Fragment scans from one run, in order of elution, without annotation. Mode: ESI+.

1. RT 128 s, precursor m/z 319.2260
|m/z|intensità [%]|
|:---|:---|
|121.034|6|
|133.060|5|
|159.117|7|
|171.099|100|
|172.104|16|
|250.107|5|
|271.108|5|
|277.063|6|
|296.141|5|
|298.129|6|

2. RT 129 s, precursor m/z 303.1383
|m/z|intensità [%]|
|:---|:---|
|94.040|9|
|122.035|57|
|129.101|11|
|137.060|100|
|138.064|11|
|181.067|12|
|205.105|8|
|248.036|9|
|260.128|9|
|285.279|10|

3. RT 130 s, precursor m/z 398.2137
|m/z|intensità [%]|
|:---|:---|
|110.072|100|
|122.071|65|
|124.089|51|
|129.100|45|
|137.062|43|
|174.102|49|
|209.015|43|
|214.090|47|
|235.120|45|
|361.229|57|

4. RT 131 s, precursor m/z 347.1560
|m/z|intensità [%]|
|:---|:---|
|110.037|11|
|111.043|7|
|125.058|25|
|126.064|9|
|139.038|19|
|153.054|12|
|154.062|17|
|155.035|7|
|185.080|100|
|186.080|9|

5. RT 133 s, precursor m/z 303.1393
|m/z|intensità [%]|
|:---|:---|
|94.041|22|
|121.069|8|
|122.035|19|
|137.060|100|
|138.063|15|
|139.041|9|
|143.115|7|
|152.063|8|
|159.091|8|
|301.117|7|

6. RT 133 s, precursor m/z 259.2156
|m/z|intensità [%]|
|:---|:---|
|107.051|11|
|123.114|8|
|156.138|100|
|157.097|8|
|174.121|9|
|187.169|12|
|193.150|11|
|202.105|9|
|243.172|9|
|257.139|12|

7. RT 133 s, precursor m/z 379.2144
|m/z|intensità [%]|
|:---|:---|
|147.034|34|
|153.054|34|
|153.162|41|
|166.039|36|
|216.079|36|
|233.071|100|
|243.135|41|
|254.982|34|
|335.167|42|
|345.190|34|

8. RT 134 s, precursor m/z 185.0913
|m/z|intensità [%]|
|:---|:---|
|115.043|13|
|121.063|16|
|125.060|40|
|142.964|15|
|147.081|20|
|149.056|14|
|153.055|100|
|154.061|57|
|155.065|20|
|170.055|21|

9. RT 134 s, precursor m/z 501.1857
|m/z|intensità [%]|
|:---|:---|
|125.090|86|
|134.055|83|
|137.055|100|
|176.078|79|
|340.174|79|
|360.663|86|
|428.155|86|
|428.245|86|
|470.225|93|
|481.253|83|

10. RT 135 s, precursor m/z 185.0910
|m/z|intensità [%]|
|:---|:---|
|97.971|13|
|123.079|18|
|125.059|39|
|141.092|10|
|141.960|12|
|151.074|15|
|153.055|100|
|154.062|37|
|166.062|8|
|170.062|9|

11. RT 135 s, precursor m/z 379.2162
|m/z|intensità [%]|
|:---|:---|
|146.062|67|
|150.058|60|
|151.041|60|
|185.084|77|
|233.073|100|
|252.070|93|
|265.048|65|
|319.172|60|
|359.678|67|
|373.892|60|

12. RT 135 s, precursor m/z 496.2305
|m/z|intensità [%]|
|:---|:---|
|125.058|16|
|153.055|40|
|154.062|13|
|185.081|100|
|209.075|17|
|227.094|18|
|281.105|33|
|299.112|15|
|317.122|15|
|347.128|17|

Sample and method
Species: Homo sapiens
Instrument: maXis
This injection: material: skin swab
Title: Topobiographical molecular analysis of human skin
